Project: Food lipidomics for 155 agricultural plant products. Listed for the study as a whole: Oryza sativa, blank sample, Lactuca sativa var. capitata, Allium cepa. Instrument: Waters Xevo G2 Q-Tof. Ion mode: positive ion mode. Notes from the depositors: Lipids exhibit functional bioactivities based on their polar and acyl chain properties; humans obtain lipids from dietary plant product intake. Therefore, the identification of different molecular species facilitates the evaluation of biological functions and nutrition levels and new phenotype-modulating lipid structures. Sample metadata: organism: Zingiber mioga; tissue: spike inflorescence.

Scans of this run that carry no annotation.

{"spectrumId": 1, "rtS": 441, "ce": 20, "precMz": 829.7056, "peakList": [[151.075,46],[269.115,25],[281.116,53],[281.130,20],[283.134,33],[285.108,56],[285.123,80],[286.119,52],[287.137,24],[299.134,27],[301.143,66],[341.168,25],[532.385,26],[549.388,32],[563.410,69],[564.394,31],[565.422,100],[566.422,67],[605.438,29],[605.470,35],[607.471,44],[801.720,41]]}

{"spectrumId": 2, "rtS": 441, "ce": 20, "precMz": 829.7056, "peakList": [[109.099,5],[254.107,19],[273.153,12],[283.135,6],[285.107,7],[285.122,10],[286.121,14],[287.118,7],[299.134,17],[301.141,9],[324.121,10],[341.178,9],[535.374,5],[550.395,9],[563.413,22],[564.421,6],[565.423,23],[566.415,7],[566.446,6],[675.524,15],[801.693,5],[829.703,100]]}

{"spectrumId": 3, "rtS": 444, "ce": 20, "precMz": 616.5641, "peakList": [[111.119,3],[139.078,4],[151.076,66],[152.078,2],[153.090,7],[153.098,6],[181.160,4],[189.123,6],[333.242,4],[417.371,100],[418.347,3],[418.377,23],[419.368,3],[419.385,4],[599.515,3],[599.552,6],[600.540,3]]}

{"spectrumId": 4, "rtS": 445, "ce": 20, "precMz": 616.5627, "peakList": [[121.104,2],[125.130,2],[135.081,2],[139.075,7],[139.150,2],[151.075,98],[153.088,18],[153.100,3],[163.147,2],[175.112,2],[183.164,6],[189.127,5],[300.245,5],[333.241,4],[417.368,100],[418.325,4],[418.373,33],[419.378,9],[599.544,9]]}

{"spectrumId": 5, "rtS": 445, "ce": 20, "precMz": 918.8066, "peakList": [[221.075,7],[257.244,5],[257.259,5],[261.219,5],[295.111,7],[313.264,27],[313.279,29],[314.264,6],[314.280,6],[326.247,5],[553.483,6],[571.488,12],[571.511,8],[572.514,7],[645.540,67],[646.545,9],[883.745,33],[883.775,100],[884.771,40],[884.833,5],[885.785,13],[908.261,5]]}

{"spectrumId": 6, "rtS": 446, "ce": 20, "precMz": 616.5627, "peakList": [[135.084,3],[139.075,4],[151.077,41],[153.089,6],[162.111,3],[333.246,2],[417.274,2],[417.366,100],[418.364,8],[418.388,6],[419.373,6],[599.491,3],[599.545,13],[600.439,2],[600.544,5]]}

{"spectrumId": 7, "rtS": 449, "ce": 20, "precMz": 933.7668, "peakList": [[121.101,33],[135.125,75],[184.074,87],[215.178,43],[219.181,64],[243.133,67],[246.726,31],[317.286,39],[319.079,33],[326.248,100],[351.216,41],[634.454,44],[639.509,30],[829.702,31],[903.121,44],[904.664,36],[919.856,33]]}

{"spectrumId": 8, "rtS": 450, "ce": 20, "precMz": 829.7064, "peakList": [[151.073,13],[153.094,4],[283.140,5],[284.110,5],[285.105,7],[299.071,3],[299.117,27],[299.131,62],[300.128,7],[300.145,3],[301.149,4],[429.339,5],[550.400,15],[551.414,6],[563.406,21],[563.427,6],[564.423,6],[565.396,4],[565.429,5],[797.685,16],[812.706,10],[829.707,100]]}

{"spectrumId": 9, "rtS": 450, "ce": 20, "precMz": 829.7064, "peakList": [[151.077,5],[161.106,5],[205.086,4],[283.138,6],[284.109,5],[285.114,5],[299.080,4],[299.120,53],[299.134,42],[300.130,9],[300.143,6],[301.137,5],[319.213,3],[429.333,4],[550.407,18],[551.403,9],[563.405,8],[563.425,7],[564.395,3],[565.434,5],[566.426,4],[829.707,100]]}

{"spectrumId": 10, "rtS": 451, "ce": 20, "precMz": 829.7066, "peakList": [[123.114,3],[151.079,6],[165.094,4],[203.112,6],[285.100,4],[287.142,3],[299.127,96],[300.128,8],[300.144,6],[301.129,4],[301.143,4],[550.411,41],[551.395,10],[551.425,9],[563.395,8],[563.423,9],[564.399,10],[566.428,8],[605.445,3],[635.477,11],[811.692,6],[829.703,100]]}

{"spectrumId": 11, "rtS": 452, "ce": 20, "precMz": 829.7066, "peakList": [[217.125,4],[283.124,3],[285.110,9],[287.129,6],[297.113,3],[299.127,98],[300.128,13],[301.142,5],[302.143,3],[429.335,7],[535.410,3],[547.410,3],[550.392,5],[550.421,6],[551.389,7],[551.416,4],[552.404,5],[563.409,34],[564.418,11],[565.411,4],[605.435,3],[829.703,100]]}

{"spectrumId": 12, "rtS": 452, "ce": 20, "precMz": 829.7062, "peakList": [[121.124,3],[151.070,6],[151.079,3],[183.211,14],[283.107,4],[284.114,3],[285.107,17],[297.112,6],[299.128,69],[300.133,13],[340.170,3],[354.176,3],[368.212,2],[397.381,3],[415.349,3],[550.397,16],[551.419,10],[563.382,6],[563.414,20],[565.421,3],[606.418,3],[829.703,100]]}

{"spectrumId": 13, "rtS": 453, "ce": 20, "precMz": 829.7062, "peakList": [[147.123,2],[151.071,3],[151.081,3],[203.106,3],[284.103,5],[286.119,6],[290.061,3],[297.108,7],[299.102,7],[299.127,60],[300.134,12],[397.373,5],[413.350,3],[425.273,2],[550.400,17],[551.406,6],[563.411,13],[564.018,4],[565.360,5],[565.423,4],[588.419,3],[829.702,100]]}

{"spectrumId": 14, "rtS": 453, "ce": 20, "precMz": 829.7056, "peakList": [[111.123,2],[151.072,4],[152.129,6],[167.076,4],[299.103,4],[299.131,50],[300.100,2],[300.127,6],[311.128,2],[315.149,4],[415.356,2],[429.326,3],[440.377,2],[548.488,2],[550.404,16],[551.371,2],[551.408,5],[555.408,3],[563.375,2],[563.416,13],[564.426,9],[829.708,100]]}

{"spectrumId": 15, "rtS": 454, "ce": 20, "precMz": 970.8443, "peakList": [[121.100,9],[183.113,8],[335.262,14],[336.257,6],[337.270,70],[338.281,6],[505.438,10],[581.526,6],[597.489,7],[599.524,5],[599.552,8],[655.570,7],[673.577,51],[674.579,19],[675.559,8],[675.600,21],[935.801,100],[936.770,17],[936.808,58],[937.800,8],[937.838,9],[953.820,6]]}

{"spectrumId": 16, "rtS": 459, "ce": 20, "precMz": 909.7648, "peakList": [[184.074,79],[574.467,97],[597.499,83],[599.503,66],[629.551,100],[893.742,62],[909.770,83]]}

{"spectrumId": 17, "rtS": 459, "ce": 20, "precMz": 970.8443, "peakList": [[335.249,6],[335.264,21],[336.263,4],[337.264,19],[337.281,12],[395.359,5],[583.542,5],[597.481,7],[599.558,5],[601.553,7],[602.567,8],[673.582,20],[673.603,7],[675.597,32],[676.589,20],[676.620,5],[935.805,72],[936.807,100],[937.821,27],[953.817,7],[954.843,5],[955.851,5]]}

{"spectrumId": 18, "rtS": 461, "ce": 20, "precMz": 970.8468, "peakList": [[139.122,5],[189.177,9],[245.236,7],[261.224,4],[263.238,7],[335.237,5],[335.258,19],[336.268,8],[337.282,5],[420.334,4],[600.540,14],[657.577,7],[673.543,5],[673.586,17],[675.595,12],[675.630,4],[935.808,100],[936.790,31],[936.839,35],[937.844,13],[946.263,7],[953.829,13]]}

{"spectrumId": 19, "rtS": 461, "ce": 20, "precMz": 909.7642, "peakList": [[111.094,21],[222.051,21],[450.356,40],[621.370,19],[647.556,19],[909.774,100]]}

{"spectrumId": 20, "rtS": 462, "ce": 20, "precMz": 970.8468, "peakList": [[120.099,20],[195.185,27],[245.205,52],[263.239,13],[335.255,54],[337.269,57],[338.285,19],[371.303,14],[395.338,15],[583.556,18],[601.554,22],[603.554,18],[673.570,12],[673.599,14],[675.594,30],[676.597,16],[752.681,14],[935.780,100],[935.828,87],[936.780,65],[936.826,88],[937.822,33]]}

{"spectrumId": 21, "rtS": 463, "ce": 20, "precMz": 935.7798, "peakList": [[166.209,51],[182.099,49],[217.153,49],[237.275,81],[313.277,100],[327.251,51],[462.239,38],[548.395,45],[551.410,45],[564.424,49],[601.522,38],[685.623,38],[929.150,43],[935.774,38]]}

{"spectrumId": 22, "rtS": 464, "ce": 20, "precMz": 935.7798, "peakList": [[181.044,53],[189.157,40],[313.272,43],[326.235,43],[481.960,49],[599.488,43],[653.577,53],[753.034,100],[803.729,38],[829.702,40],[894.730,38],[919.575,40],[935.766,100]]}

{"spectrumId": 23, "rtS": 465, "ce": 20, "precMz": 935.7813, "peakList": [[195.112,14],[207.149,9],[263.242,23],[313.281,13],[355.271,100],[519.431,9],[550.407,9],[577.503,9],[600.491,23],[669.558,13],[780.630,70],[829.665,50],[831.720,10],[877.735,11],[935.776,13]]}

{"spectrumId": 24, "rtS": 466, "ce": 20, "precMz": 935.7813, "peakList": [[117.074,100],[147.120,62],[184.071,97],[189.162,53],[197.085,62],[233.190,71],[326.227,53],[368.302,85],[378.254,65],[502.284,85],[575.503,62],[600.472,88],[635.570,62],[830.686,56],[830.732,62],[831.702,56],[864.721,76],[929.658,82]]}

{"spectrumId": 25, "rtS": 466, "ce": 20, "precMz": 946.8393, "peakList": [[121.103,4],[149.133,3],[261.225,7],[262.226,4],[313.273,66],[314.267,10],[314.282,4],[341.301,4],[572.539,3],[573.480,4],[581.509,9],[582.527,5],[599.520,5],[599.542,5],[600.537,8],[673.577,46],[674.579,20],[675.591,4],[764.943,3],[911.806,100],[912.814,71],[913.812,19]]}

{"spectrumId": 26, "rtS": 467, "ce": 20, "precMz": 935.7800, "peakList": [[112.115,10],[123.119,11],[196.054,10],[197.078,12],[219.223,16],[281.178,11],[284.247,9],[300.222,9],[313.264,13],[326.230,100],[425.341,14],[501.334,14],[532.820,13],[576.519,14],[621.584,9],[645.469,11],[769.664,23],[878.668,10],[935.787,21]]}

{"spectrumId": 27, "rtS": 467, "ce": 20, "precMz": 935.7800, "peakList": [[106.088,75],[123.116,31],[147.080,32],[149.136,36],[199.150,31],[217.200,34],[284.241,25],[389.150,32],[525.603,32],[600.462,29],[623.550,100],[635.560,23],[655.551,26],[704.532,43],[731.425,23],[785.595,29],[829.595,27],[829.709,34],[830.738,23],[901.671,61]]}

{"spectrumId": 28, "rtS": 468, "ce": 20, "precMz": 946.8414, "peakList": [[121.102,5],[123.116,2],[261.223,4],[313.273,75],[314.275,15],[321.315,3],[573.480,2],[581.521,3],[581.538,5],[582.530,4],[599.537,13],[600.541,6],[601.540,4],[673.570,57],[674.578,25],[675.565,3],[675.594,3],[844.723,5],[911.807,100],[912.808,68],[913.815,19],[946.847,4]]}

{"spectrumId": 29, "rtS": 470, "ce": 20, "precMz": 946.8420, "peakList": [[133.100,3],[203.144,3],[243.208,3],[261.220,8],[313.273,63],[314.260,3],[314.279,8],[395.347,3],[573.477,6],[581.520,4],[581.546,8],[582.533,2],[599.537,17],[600.542,5],[633.560,2],[655.558,5],[673.576,49],[674.571,37],[675.581,6],[911.803,100],[912.807,55],[913.806,22]]}

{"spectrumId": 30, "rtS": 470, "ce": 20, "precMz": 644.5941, "peakList": [[135.083,4],[151.055,3],[151.076,42],[152.081,5],[153.090,8],[175.110,3],[361.265,2],[361.280,2],[417.368,100],[418.379,26],[419.389,3],[627.571,9],[628.580,5]]}

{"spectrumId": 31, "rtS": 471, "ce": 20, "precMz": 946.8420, "peakList": [[109.105,2],[173.123,4],[261.217,6],[313.272,61],[314.268,9],[314.282,9],[335.258,4],[461.434,3],[563.487,3],[581.529,4],[581.549,2],[599.537,13],[600.522,3],[600.548,3],[651.589,3],[673.573,56],[674.566,20],[674.606,5],[675.586,7],[911.809,100],[912.809,54],[913.808,17]]}

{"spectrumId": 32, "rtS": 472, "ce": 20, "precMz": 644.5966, "peakList": [[123.115,3],[135.080,3],[139.077,4],[151.075,46],[153.082,2],[153.094,9],[361.257,3],[417.371,100],[418.374,31],[419.383,8],[627.527,2],[627.580,8],[628.570,5]]}

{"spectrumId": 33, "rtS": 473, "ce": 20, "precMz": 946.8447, "peakList": [[149.140,4],[175.111,5],[205.172,4],[261.216,8],[313.275,76],[314.273,9],[335.252,6],[573.492,6],[581.523,7],[582.516,5],[599.530,11],[600.547,17],[652.591,4],[673.568,16],[673.595,31],[674.570,23],[675.574,4],[911.815,100],[912.807,76],[913.789,8],[913.827,11],[929.815,7]]}

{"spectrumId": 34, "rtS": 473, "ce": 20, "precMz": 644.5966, "peakList": [[135.084,2],[151.074,50],[152.082,4],[153.091,6],[189.130,3],[361.271,4],[417.372,100],[418.380,23],[419.378,2],[627.568,9],[628.555,3],[628.587,3]]}

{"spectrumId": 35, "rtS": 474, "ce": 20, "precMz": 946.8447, "peakList": [[109.098,6],[137.123,6],[161.143,9],[209.121,13],[239.233,7],[313.259,8],[313.275,46],[331.267,7],[574.503,9],[581.522,23],[599.549,11],[600.556,21],[673.526,9],[673.560,11],[673.589,9],[674.606,6],[909.710,27],[911.807,100],[912.801,83],[912.858,8],[912.963,12],[913.808,15]]}

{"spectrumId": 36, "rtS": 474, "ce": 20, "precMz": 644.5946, "peakList": [[111.113,5],[135.074,2],[135.083,3],[139.068,4],[139.075,5],[151.073,41],[151.085,9],[153.084,3],[153.093,7],[173.138,9],[209.197,9],[417.370,100],[418.337,21],[418.374,32],[418.390,13],[627.563,3],[627.596,3],[628.574,4],[629.597,2]]}

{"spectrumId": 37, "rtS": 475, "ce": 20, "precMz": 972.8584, "peakList": [[109.096,8],[120.102,12],[163.150,8],[187.153,10],[335.263,16],[337.258,28],[337.274,38],[339.292,7],[554.471,11],[601.561,9],[602.553,12],[603.594,7],[674.607,8],[675.589,59],[676.601,14],[677.606,20],[937.659,7],[937.810,100],[937.870,13],[938.818,99],[938.851,40],[939.821,14]]}

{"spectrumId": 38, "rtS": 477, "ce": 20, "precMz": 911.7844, "peakList": [[123.119,38],[141.044,12],[243.205,12],[285.317,12],[318.136,13],[364.281,12],[429.328,12],[445.358,14],[447.371,20],[546.522,31],[566.572,13],[612.559,14],[614.558,18],[629.536,27],[642.516,29],[647.561,69],[648.558,21],[648.581,21],[657.599,14],[732.698,23],[784.544,17],[911.791,100]]}

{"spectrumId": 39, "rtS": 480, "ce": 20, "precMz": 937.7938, "peakList": [[133.104,28],[263.245,17],[301.215,11],[327.289,20],[336.264,26],[538.424,15],[594.561,11],[619.609,16],[625.592,11],[756.135,14],[879.718,12],[887.522,11],[937.790,100]]}

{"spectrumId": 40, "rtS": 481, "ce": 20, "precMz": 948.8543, "peakList": [[263.237,5],[313.241,4],[313.271,63],[314.268,4],[314.279,8],[337.284,2],[398.679,3],[575.491,4],[575.532,4],[576.506,3],[583.536,2],[583.564,5],[601.536,3],[601.560,11],[602.549,3],[675.586,45],[676.598,26],[677.606,2],[913.818,100],[914.817,48],[915.822,22],[916.826,3]]}

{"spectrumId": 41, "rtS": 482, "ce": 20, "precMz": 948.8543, "peakList": [[123.116,3],[125.088,8],[147.118,5],[219.133,2],[245.234,2],[263.241,3],[313.202,3],[313.275,59],[314.277,19],[575.502,4],[583.547,11],[584.552,3],[601.551,13],[601.584,2],[602.551,6],[675.594,49],[676.594,26],[677.600,6],[685.339,4],[913.818,100],[914.823,69],[915.829,15]]}

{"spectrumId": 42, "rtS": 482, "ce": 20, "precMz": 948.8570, "peakList": [[177.126,2],[245.225,2],[263.236,4],[313.274,68],[314.277,14],[315.276,2],[321.320,3],[395.357,3],[575.521,3],[583.546,7],[584.554,2],[601.528,3],[601.557,11],[602.549,3],[602.573,3],[657.586,2],[675.591,53],[676.597,24],[677.598,6],[913.819,100],[914.823,69],[915.825,22]]}

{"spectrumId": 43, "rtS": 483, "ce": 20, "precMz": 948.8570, "peakList": [[123.118,3],[151.138,3],[313.272,76],[314.274,16],[395.359,2],[583.518,4],[583.544,5],[584.553,3],[601.551,13],[602.553,3],[602.579,2],[657.581,3],[675.592,46],[676.573,10],[676.597,24],[677.596,7],[889.350,4],[913.820,100],[914.826,69],[915.825,18]]}

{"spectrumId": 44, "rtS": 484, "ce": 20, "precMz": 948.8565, "peakList": [[123.120,3],[135.111,4],[257.255,4],[313.275,65],[314.281,12],[315.286,3],[321.315,3],[395.353,3],[575.464,5],[575.520,3],[583.529,6],[583.571,3],[601.551,12],[602.552,4],[657.585,6],[675.494,3],[675.593,54],[676.592,24],[677.597,10],[913.820,100],[914.823,76],[915.824,27]]}

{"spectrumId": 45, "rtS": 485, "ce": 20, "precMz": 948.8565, "peakList": [[135.114,5],[301.239,5],[313.272,69],[314.274,22],[321.314,3],[396.351,5],[575.511,3],[583.548,8],[584.556,4],[601.553,13],[602.549,4],[602.571,4],[620.264,3],[651.565,12],[675.590,61],[676.572,11],[676.596,22],[677.591,4],[913.822,100],[914.822,96],[915.837,23],[948.858,5]]}

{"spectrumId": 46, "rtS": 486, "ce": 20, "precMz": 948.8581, "peakList": [[239.234,2],[245.225,2],[313.272,59],[314.277,6],[315.278,2],[321.321,3],[337.263,3],[575.504,4],[576.497,4],[583.520,3],[583.550,8],[584.545,4],[601.557,8],[602.556,4],[657.571,2],[675.584,42],[676.595,17],[677.590,3],[913.819,100],[914.824,57],[915.800,8],[915.850,12]]}

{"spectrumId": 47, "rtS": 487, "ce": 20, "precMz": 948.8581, "peakList": [[123.117,2],[264.237,3],[313.271,74],[314.274,13],[337.272,6],[338.276,7],[374.754,6],[575.494,5],[583.545,10],[601.537,7],[601.588,6],[602.569,6],[657.578,3],[675.589,68],[676.579,22],[676.614,9],[677.571,2],[677.609,4],[913.820,100],[914.700,4],[914.826,68],[915.833,21]]}

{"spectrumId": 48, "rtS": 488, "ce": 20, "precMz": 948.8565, "peakList": [[109.103,8],[138.093,10],[239.234,8],[263.237,11],[313.271,95],[314.275,13],[321.310,12],[473.450,6],[633.577,7],[651.604,8],[675.561,24],[675.591,71],[676.566,17],[676.603,12],[677.580,15],[897.717,12],[913.782,33],[913.823,100],[914.814,98],[914.842,37],[915.805,22],[915.853,18]]}

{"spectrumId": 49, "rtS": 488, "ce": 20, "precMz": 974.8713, "peakList": [[121.103,6],[123.118,6],[187.125,7],[261.220,10],[263.227,11],[337.282,6],[339.292,22],[340.294,6],[341.303,15],[369.336,58],[370.332,9],[571.515,15],[645.555,36],[646.533,29],[673.577,6],[675.593,11],[675.625,7],[676.600,7],[677.610,13],[939.832,100],[940.849,92],[941.845,29]]}

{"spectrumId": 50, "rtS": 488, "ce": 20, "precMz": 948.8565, "peakList": [[111.119,3],[189.160,4],[233.148,8],[313.232,9],[313.275,36],[314.268,8],[317.286,16],[322.328,3],[337.278,4],[481.480,3],[601.561,14],[603.564,3],[651.586,3],[675.583,16],[675.614,9],[676.592,7],[676.618,9],[677.587,4],[677.634,5],[913.810,100],[914.837,33],[915.825,18]]}

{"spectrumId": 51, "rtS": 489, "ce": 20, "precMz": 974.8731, "peakList": [[109.102,4],[135.120,5],[149.128,7],[261.224,7],[339.286,9],[341.307,12],[369.337,55],[370.343,5],[571.528,6],[627.562,5],[645.487,4],[645.540,16],[645.571,10],[646.550,13],[673.554,7],[673.578,7],[674.586,5],[676.636,4],[701.603,5],[939.832,100],[940.836,67],[941.846,21]]}

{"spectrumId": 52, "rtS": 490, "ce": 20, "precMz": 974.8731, "peakList": [[159.110,4],[257.116,8],[261.213,8],[313.252,8],[313.277,31],[341.303,14],[369.334,38],[370.350,7],[371.336,6],[571.496,7],[645.540,22],[646.537,8],[646.574,13],[673.578,9],[674.575,9],[677.588,11],[701.590,11],[701.618,9],[702.605,4],[939.835,100],[940.836,60],[941.857,23]]}

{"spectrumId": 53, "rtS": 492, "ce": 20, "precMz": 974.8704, "peakList": [[261.227,6],[313.262,15],[313.281,12],[314.291,6],[341.298,9],[341.315,6],[369.339,24],[545.491,8],[582.532,10],[589.511,7],[609.571,10],[627.561,12],[645.559,37],[646.522,6],[679.615,5],[682.762,16],[701.603,23],[701.629,7],[702.624,12],[939.835,100],[940.839,88],[941.848,19]]}

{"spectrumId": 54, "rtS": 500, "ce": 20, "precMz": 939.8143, "peakList": [[111.936,20],[141.054,10],[185.086,13],[237.224,9],[307.228,18],[321.245,9],[331.236,13],[345.185,10],[527.443,11],[629.543,53],[630.542,8],[630.568,10],[639.591,25],[647.552,100],[648.566,26],[657.589,59],[658.585,15],[675.588,36],[675.630,16],[676.579,19],[937.840,8],[939.823,82]]}

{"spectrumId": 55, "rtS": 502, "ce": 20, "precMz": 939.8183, "peakList": [[141.046,34],[143.036,29],[237.150,16],[249.146,16],[263.153,100],[315.189,39],[322.270,18],[413.327,12],[419.358,11],[471.394,12],[499.553,11],[500.525,11],[612.549,16],[629.555,36],[639.571,14],[640.536,29],[640.594,11],[641.588,25],[647.548,37],[675.561,54],[675.602,73],[924.743,14]]}

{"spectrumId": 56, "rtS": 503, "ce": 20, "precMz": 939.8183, "peakList": [[107.088,22],[163.111,19],[191.184,16],[279.190,15],[332.228,17],[333.236,16],[361.294,15],[375.295,15],[530.478,20],[531.492,40],[546.439,27],[570.495,16],[602.468,19],[629.590,16],[647.558,17],[669.441,18],[675.610,67],[676.597,34],[677.579,20],[869.709,17],[913.536,21],[939.817,100]]}

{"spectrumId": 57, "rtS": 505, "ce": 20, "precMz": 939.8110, "peakList": [[106.086,25],[243.229,35],[308.221,26],[375.281,19],[417.397,22],[483.264,29],[501.434,18],[572.202,20],[615.220,18],[630.576,18],[639.565,22],[649.574,91],[675.573,18],[682.634,35],[683.384,61],[699.488,19],[853.739,21],[854.730,19],[892.846,32],[939.804,100]]}

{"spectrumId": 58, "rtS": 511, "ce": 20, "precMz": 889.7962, "peakList": [[163.136,100],[187.021,9],[200.155,8],[206.164,8],[245.218,11],[255.175,8],[289.222,9],[300.231,11],[445.463,10],[553.170,10],[588.124,13],[588.531,18],[589.477,12],[591.570,9],[615.541,9],[637.482,8],[831.711,12],[857.730,8],[871.730,9],[872.796,17],[873.786,10],[889.787,63]]}

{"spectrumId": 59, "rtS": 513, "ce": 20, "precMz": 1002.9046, "peakList": [[109.102,2],[261.217,5],[303.296,6],[369.334,79],[370.332,20],[397.368,11],[398.364,9],[571.507,3],[581.524,6],[582.538,3],[599.533,13],[600.552,8],[645.543,8],[673.572,62],[674.581,27],[675.602,3],[967.707,5],[967.864,100],[968.702,4],[968.869,81],[969.839,12],[969.889,16]]}

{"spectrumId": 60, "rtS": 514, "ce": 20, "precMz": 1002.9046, "peakList": [[111.114,6],[121.102,3],[261.221,6],[369.334,82],[370.339,18],[370.357,4],[397.363,4],[397.379,4],[398.381,4],[581.526,3],[599.539,15],[630.556,4],[673.577,51],[674.572,24],[707.661,4],[967.746,4],[967.868,100],[968.830,16],[968.869,73],[969.850,7],[969.885,19],[985.866,5]]}

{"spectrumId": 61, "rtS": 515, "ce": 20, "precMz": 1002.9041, "peakList": [[111.123,4],[205.173,4],[261.218,4],[335.243,3],[339.248,3],[369.335,80],[370.344,18],[397.367,15],[398.363,3],[581.534,5],[582.517,4],[599.537,12],[629.541,4],[645.554,8],[646.569,3],[655.567,5],[673.572,66],[674.580,22],[675.598,4],[967.867,97],[968.867,100],[969.875,29]]}

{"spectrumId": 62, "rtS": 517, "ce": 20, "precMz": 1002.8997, "peakList": [[102.087,6],[235.172,10],[261.228,7],[369.338,47],[370.360,10],[395.358,9],[397.369,9],[398.374,6],[581.530,9],[582.537,7],[599.531,13],[599.551,7],[600.534,8],[673.577,80],[674.542,43],[674.586,16],[967.870,100],[968.811,15],[968.868,77],[969.001,20],[969.817,6],[969.881,28]]}

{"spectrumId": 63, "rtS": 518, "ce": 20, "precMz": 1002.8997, "peakList": [[107.094,4],[261.225,8],[342.289,5],[348.363,5],[361.797,5],[369.336,60],[369.363,9],[370.337,17],[397.366,7],[398.371,8],[576.504,24],[599.555,6],[600.545,17],[673.438,5],[673.567,37],[673.609,10],[674.593,15],[967.785,10],[967.868,100],[968.869,87],[969.880,21],[985.876,9]]}
